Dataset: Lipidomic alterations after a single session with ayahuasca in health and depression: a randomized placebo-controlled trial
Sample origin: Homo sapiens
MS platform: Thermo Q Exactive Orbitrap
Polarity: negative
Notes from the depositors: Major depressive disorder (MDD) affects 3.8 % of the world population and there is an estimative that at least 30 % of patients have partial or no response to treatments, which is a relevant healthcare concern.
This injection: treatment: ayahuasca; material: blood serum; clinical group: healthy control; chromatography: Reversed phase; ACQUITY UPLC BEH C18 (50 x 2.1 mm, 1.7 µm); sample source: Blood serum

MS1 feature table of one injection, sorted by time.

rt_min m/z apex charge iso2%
4.00 433.9550 1.7e5 - -
4.00 230.0281 7.2e4 - -
4.01 229.1079 8.9e4 - -
4.01 396.1460 7.2e4 - -
4.02 130.9921 1.7e5 - -
4.02 378.9848 7.8e4 - -
4.02 116.9285 7.5e4 - -
4.03 123.0564 8.0e4 - -
4.05 568.9476 7.3e4 - -
4.05 357.1918 6.8e4 - -
4.06 428.9149 7.9e4 - -
4.06 300.9121 7.8e4 - -
4.07 494.8279 9.1e4 - -
4.08 111.0200 7.6e4 - -
4.08 444.2623 7.4e4 - -
4.09 406.9359 9.5e4 - -
4.11 654.8076 7.2e4 - -
4.12 396.8761 7.8e4 - -
4.13 418.9126 8.1e4 - -
4.14 125.9003 8.9e4 - -
4.14 600.3305 7.7e4 - -
4.14 375.1659 7.0e4 - -
4.16 146.9716 1.3e5 - -
4.16 217.0906 9.8e4 - -
4.16 259.1188 7.4e4 - -
4.16 319.0335 6.8e4 - -
4.17 172.1060 8.5e4 - -
4.17 217.0209 8.2e4 - -
4.17 139.0069 7.8e4 - -
4.17 517.0033 7.5e4 - -
4.19 251.1482 7.7e4 - -
4.20 129.0193 8.3e4 - -
4.22 211.9313 7.5e4 - -
4.22 254.9067 7.4e4 - -
4.22 142.9097 7.4e4 - -
4.24 364.9280 1.3e5 - -
4.24 396.1459 7.3e4 - -
4.25 216.9190 1.3e5 - -
4.25 140.9730 1.1e5 - -
4.27 167.0714 8.0e4 - -
4.28 385.9703 1.8e5 - -
4.29 376.8913 1.1e5 - -
4.29 274.8796 7.8e4 - -
4.29 259.1188 7.5e4 - -
4.30 345.1553 7.2e4 - -
4.32 401.2180 7.8e4 - -
4.33 314.8733 7.0e4 - -
4.35 307.9930 2.5e5 - -
4.36 278.0006 3.0e5 - -
4.36 329.1604 8.9e4 - -
4.36 149.0094 7.4e4 - -
4.36 156.9514 7.4e4 - -
4.36 127.0764 7.3e4 - -
4.38 331.2642 3.2e5 1 -
4.38 490.8729 8.7e4 - -
4.38 618.2983 8.7e4 - -
4.38 281.3735 8.6e4 - -
4.38 283.1550 7.2e4 - -
4.38 313.2385 7.0e4 - -
4.38 490.2502 6.8e4 - -
4.39 455.2135 1.5e5 - -
4.39 173.1182 1.2e5 - -
4.39 349.2359 8.3e4 - -
4.39 341.2695 7.7e4 - -
4.40 439.2375 4.1e5 - -
4.40 452.2782 3.4e5 1 -
4.40 380.0325 3.2e5 1 -
4.40 419.2834 1.7e5 - -
4.40 445.2552 1.4e5 - -
4.40 216.9888 1.1e5 - -
4.40 423.2601 1.1e5 - -
4.40 471.2816 9.7e4 - -
4.40 209.0043 8.7e4 - -
4.40 550.8394 8.5e4 - -
4.40 293.9454 7.9e4 - -
4.40 478.9337 6.9e4 - -
4.41 521.2388 1.9e5 - -
4.41 291.0075 7.3e4 - -
4.43 449.2755 8.9e4 - -
4.43 153.0920 8.6e4 - -
4.44 687.5414 9.8e4 - -
4.44 327.2538 9.1e4 - -
4.44 440.2408 8.0e4 - -
4.44 229.0446 7.8e4 - -
4.45 283.1915 9.2e4 - -
4.45 457.9978 7.6e4 - -
4.45 229.1443 7.2e4 - -
4.46 452.0721 8.0e4 - -
4.46 418.9129 7.5e4 - -
4.46 136.9360 7.4e4 - -
4.46 231.0871 6.9e4 - -
4.47 243.1601 1.1e5 - -
4.50 410.1619 9.7e4 - -
4.50 157.0356 6.9e4 - -
4.51 157.0505 9.9e4 - -
4.51 448.8461 8.4e4 - -
4.51 161.0455 8.3e4 - -
4.52 141.0626 1.2e5 - -
4.52 217.0904 1.0e5 - -
4.52 227.0925 6.9e4 - -
4.54 141.0114 2.5e5 - -
4.54 301.0774 7.8e4 - -
4.55 287.0446 7.4e4 - -
4.55 194.9399 7.2e4 - -
4.56 140.9718 1.3e5 - -
4.56 183.0046 8.7e4 - -
4.56 424.8560 7.9e4 - -
4.56 361.1868 6.8e4 - -
4.57 219.9990 8.3e4 - -
4.57 490.2498 8.1e4 - -
4.57 259.1186 6.8e4 - -
4.59 141.0115 2.5e5 - -
4.59 249.1496 7.1e4 - -
4.61 257.1395 9.3e4 - -
4.61 534.8201 7.4e4 - -
4.62 550.8393 8.7e4 - -
4.63 413.2907 1.9e5 - -
4.63 141.0610 1.3e5 - -
4.63 387.2024 9.2e4 - -
4.65 298.2468 8.9e4 - -
4.65 332.8837 8.3e4 - -
4.67 375.2749 1.5e5 - -
4.67 478.2937 1.4e5 - -
4.67 508.8129 8.2e4 - -
4.68 286.9508 7.6e4 - -
4.69 564.3438 1.1e5 - -
4.69 172.1060 9.3e4 - -
4.69 231.0872 6.8e4 - -
4.72 624.2363 9.1e4 - -
4.72 357.1917 7.6e4 - -
4.73 148.9701 2.8e5 - -
4.74 116.0798 7.9e4 - -
4.74 315.1810 7.8e4 - -
4.74 197.1184 7.1e4 - -
4.76 169.0169 8.6e4 - -
4.76 602.3460 8.2e4 - -
4.76 147.0133 7.7e4 - -
4.77 230.0280 9.8e4 - -
4.78 141.0113 2.8e5 - -
4.78 127.0764 8.4e4 - -
4.79 259.1187 7.1e4 - -
4.79 249.1496 7.0e4 - -
4.81 375.1660 7.3e4 - -
4.81 149.0093 7.0e4 - -
4.82 146.9720 1.6e5 - -
4.82 291.0075 7.8e4 - -
4.83 199.0454 9.3e4 - -
4.83 182.9885 8.2e4 - -
4.83 173.0454 7.1e4 - -
4.84 526.3147 2.0e5 1 -
4.84 316.9246 9.6e4 - -
4.87 361.1867 6.9e4 - -
4.88 146.9598 1.4e5 - -
4.88 341.1963 1.0e5 - -
4.88 418.9128 8.0e4 - -
4.89 217.1080 8.1e4 - -
4.89 197.1182 7.2e4 - -
4.90 141.0112 2.6e5 - -
4.90 626.3460 1.7e5 1 -
4.90 418.9675 7.6e4 - -
4.90 301.1655 7.4e4 - -
4.92 816.5754 1.1e5 - -
4.92 209.0042 8.3e4 - -
4.92 253.1443 7.0e4 - -
4.93 229.1442 8.4e4 - -
4.93 116.9285 6.9e4 - -
4.95 149.0093 7.5e4 - -
4.95 410.1624 7.3e4 - -
4.97 251.1482 8.8e4 - -
4.97 188.9717 7.3e4 - -
4.97 333.1553 7.1e4 - -
4.97 189.9794 6.8e4 - -
4.99 452.8721 7.9e4 - -
5.00 297.2799 8.2e4 - -
5.00 290.9058 8.1e4 - -
5.01 490.8728 7.4e4 - -
5.01 274.9621 7.0e4 - -
5.01 431.2284 6.8e4 - -
5.04 141.0113 2.5e5 - -
5.04 216.9163 1.3e5 - -
5.05 146.9597 1.4e5 - -
5.05 229.0446 8.0e4 - -
5.05 345.1552 7.6e4 - -
5.05 183.0045 7.5e4 - -
5.05 407.2650 7.2e4 - -
5.05 139.0070 7.2e4 - -
5.05 173.0454 7.1e4 - -
5.06 413.2202 7.4e4 - -
5.08 146.9715 1.4e5 - -
5.08 142.9097 1.1e5 - -
5.08 255.1238 9.7e4 - -
5.08 547.3111 8.7e4 - -
5.08 213.1135 7.2e4 - -
5.09 197.9630 1.7e5 - -
5.09 217.0885 1.2e5 - -
5.09 391.3157 8.2e4 - -
5.09 213.0155 6.9e4 - -
5.10 547.2608 3.2e5 - -
5.11 552.3308 2.5e5 1 -
5.11 259.1187 1.0e5 - -
5.13 216.9858 8.5e4 - -
5.14 578.3459 1.4e5 - -
5.14 172.1061 7.8e4 - -
5.15 140.9726 1.3e5 - -
5.16 614.9841 9.7e4 - -
5.17 141.0115 2.6e5 - -
5.17 283.1915 8.5e4 - -
5.17 411.1618 8.3e4 - -
5.17 218.9632 7.4e4 - -
5.19 136.8630 7.3e4 - -
5.19 146.9186 6.8e4 - -
5.20 415.2335 8.4e4 - -
5.20 140.9862 8.0e4 - -
5.20 291.0076 7.0e4 - -
5.20 257.1760 7.0e4 - -
5.21 141.0626 1.2e5 - -
5.21 457.9984 8.8e4 - -
5.21 249.1496 8.4e4 - -
5.21 316.9246 7.7e4 - -
5.22 141.0116 2.5e5 - -
5.22 671.2674 9.8e4 - -
5.22 231.0872 7.8e4 - -
5.22 183.0046 7.7e4 - -
5.22 428.9147 7.6e4 - -
5.22 100.9336 7.5e4 - -
5.22 221.0665 7.2e4 - -
5.24 375.2752 2.2e5 - -
5.24 295.2642 1.3e5 - -
5.24 213.1135 8.5e4 - -
5.25 155.1077 9.1e4 - -
5.25 225.1494 8.3e4 - -
5.26 572.8047 9.2e4 - -
5.26 391.3157 7.9e4 - -
5.27 274.9621 7.8e4 - -
5.27 131.0613 7.6e4 - -
5.29 145.0869 8.9e4 - -
5.30 285.2709 7.5e4 - -
5.30 303.1451 7.2e4 - -
5.30 331.1760 7.2e4 - -
5.30 412.8738 7.1e4 - -
5.32 301.0106 8.3e4 - -
5.34 433.9551 9.3e4 - -
5.34 624.2359 8.4e4 - -
5.34 111.0200 7.4e4 - -
5.35 136.8631 7.8e4 - -
5.36 216.9156 9.6e4 - -
5.36 227.0925 8.1e4 - -
5.36 147.0136 6.9e4 - -
5.37 217.0871 1.4e5 - -
5.37 381.3373 1.2e5 - -
5.37 548.2577 1.1e5 - -
5.38 216.9888 1.5e5 - -
5.38 146.9719 1.3e5 - -
5.38 494.8276 7.0e4 - -
5.40 567.2244 1.5e5 - -
5.41 176.9810 1.1e5 - -
5.41 259.1188 8.6e4 - -
5.42 467.2861 2.5e5 - -
5.42 337.2361 1.9e5 - -
5.42 100.9336 9.6e4 - -
5.42 515.3000 9.2e4 - -
5.42 153.0921 8.4e4 - -
5.43 618.2985 4.4e5 1 -
5.43 591.2797 4.3e5 1 59
5.43 538.3487 2.9e5 - -
5.43 513.3022 2.3e5 - -
5.43 389.0903 2.3e5 - -
5.43 318.0364 2.2e5 - -
5.43 496.3130 2.1e5 1 -
5.43 507.3537 2.1e5 - -
5.43 531.2845 1.8e5 - -
5.43 585.5094 1.8e5 - -
5.43 465.2728 1.8e5 - -
5.43 369.3008 1.6e5 - -
5.43 510.3282 1.5e5 - -
5.43 248.0798 1.5e5 - -
5.43 357.1918 1.0e5 - -
5.43 483.3100 9.5e4 - -
5.43 547.3116 8.1e4 - -
5.43 139.0765 7.0e4 - -
5.44 615.3233 3.0e5 1 -
5.44 141.0113 2.7e5 - -
5.44 159.0662 2.5e5 - -
5.44 265.1479 2.1e5 - -
5.44 198.0481 1.9e5 - -
5.44 613.5405 1.7e5 - -
5.44 300.0814 1.6e5 - -
5.44 396.9822 1.4e5 - -
5.44 229.1079 1.2e5 - -
5.44 163.0400 1.1e5 - -
5.44 459.2601 1.0e5 - -
5.44 343.1762 1.0e5 - -
5.44 299.1497 9.8e4 - -
5.44 126.9871 9.5e4 - -
5.44 149.0093 9.2e4 - -
5.44 294.1792 9.2e4 - -
5.44 490.8727 8.8e4 - -
5.44 371.1704 7.9e4 - -
5.44 165.0556 7.6e4 - -
5.44 218.9633 7.5e4 - -
5.46 390.3143 4.5e5 - -
5.46 389.4970 4.0e5 - -
5.46 280.9739 3.6e5 - -
5.46 392.2653 3.1e5 - -
5.46 389.0777 2.2e5 - -
5.46 207.0120 2.0e5 - -
5.46 437.2758 2.0e5 - -
5.46 453.2884 1.8e5 - -
5.46 317.1604 1.6e5 - -
5.46 139.0070 1.5e5 - -
5.46 241.1444 1.3e5 - -
5.46 185.0278 1.3e5 - -
5.46 202.9968 1.2e5 - -
5.46 183.0047 1.1e5 - -
5.46 371.2072 1.1e5 - -
5.46 457.9984 1.1e5 - -
5.46 246.9942 1.1e5 - -
5.46 423.3845 1.0e5 - -
5.46 313.2383 9.6e4 - -
5.46 253.1446 8.5e4 - -
5.47 377.0583 3.9e5 - -
5.47 213.0256 2.1e5 - -
5.47 372.2750 2.0e5 - -
5.47 445.2569 1.8e5 - -
5.47 382.0126 1.5e5 - -
5.47 141.0609 1.4e5 - -
5.47 216.9161 1.1e5 - -
5.47 122.0328 1.1e5 - -
5.47 183.0329 9.9e4 - -
5.47 165.0407 9.7e4 - -
5.47 257.1031 9.6e4 - -
5.47 249.1496 9.6e4 - -
5.47 378.9850 9.1e4 - -
5.47 116.9286 9.1e4 - -
5.47 291.0078 7.8e4 - -
5.47 213.0768 7.6e4 - -
5.47 223.0277 7.2e4 - -
5.48 366.9935 1.9e5 - -
5.48 280.2363 1.7e5 - -
5.48 171.0662 1.4e5 - -
5.48 227.1290 1.4e5 - -
5.48 340.2031 1.4e5 - -
5.48 178.9631 1.4e5 - -
5.48 217.0175 1.3e5 - -
5.48 514.3042 1.3e5 - -
5.48 471.2626 1.2e5 - -
5.48 361.0121 1.1e5 - -
5.48 231.0873 1.0e5 - -
5.48 172.1061 1.0e5 - -
5.48 201.0768 9.4e4 - -
5.48 289.1293 9.3e4 - -
5.48 300.2625 9.2e4 - -
5.48 285.2071 8.5e4 - -
5.48 149.0606 8.5e4 - -
5.49 250.9814 4.5e5 - -
5.49 400.9982 2.6e5 - -
5.49 194.9280 1.0e5 - -
5.49 173.0454 1.0e5 - -
5.49 303.1450 7.9e4 - -
5.49 197.0203 6.9e4 - -
5.51 470.2605 1.1e5 - -
5.51 157.0504 1.0e5 - -
5.51 336.9519 9.4e4 - -
5.51 418.9129 8.9e4 - -
5.51 217.1081 8.7e4 - -
5.51 261.1343 7.2e4 - -
5.52 228.0452 1.5e5 - -
5.53 142.9097 9.7e4 - -
5.53 259.1187 7.5e4 - -
5.54 216.9176 1.4e5 - -
5.54 140.9720 1.3e5 - -
5.55 188.0353 1.2e5 - -
5.57 146.9712 1.3e5 - -
5.57 113.0244 7.1e4 - -
5.59 217.0879 1.5e5 - -
5.59 403.1970 7.0e4 - -
5.59 237.9505 7.0e4 - -
5.60 141.0116 2.5e5 - -
5.60 660.3496 9.6e4 - -
5.60 142.0121 9.1e4 - -
5.60 275.0263 8.1e4 - -
5.61 146.9598 1.2e5 - -
5.61 140.9734 1.1e5 - -
5.61 209.0043 8.4e4 - -
5.63 255.9606 7.6e4 - -
5.63 389.1816 7.4e4 - -
5.64 469.8852 1.5e5 - -
5.64 139.0231 7.2e4 - -
5.65 224.0232 1.1e5 - -
5.65 129.0194 8.9e4 - -
5.65 550.8402 8.4e4 - -
5.65 234.9286 7.0e4 - -
5.66 187.1339 8.9e4 - -
5.66 345.1552 7.5e4 - -
5.69 465.2724 1.3e5 - -
5.69 412.8737 6.8e4 - -
5.70 415.3064 3.9e5 1 -
5.71 347.8781 9.2e4 - -
5.72 415.2335 1.0e5 - -
5.72 329.1605 9.0e4 - -
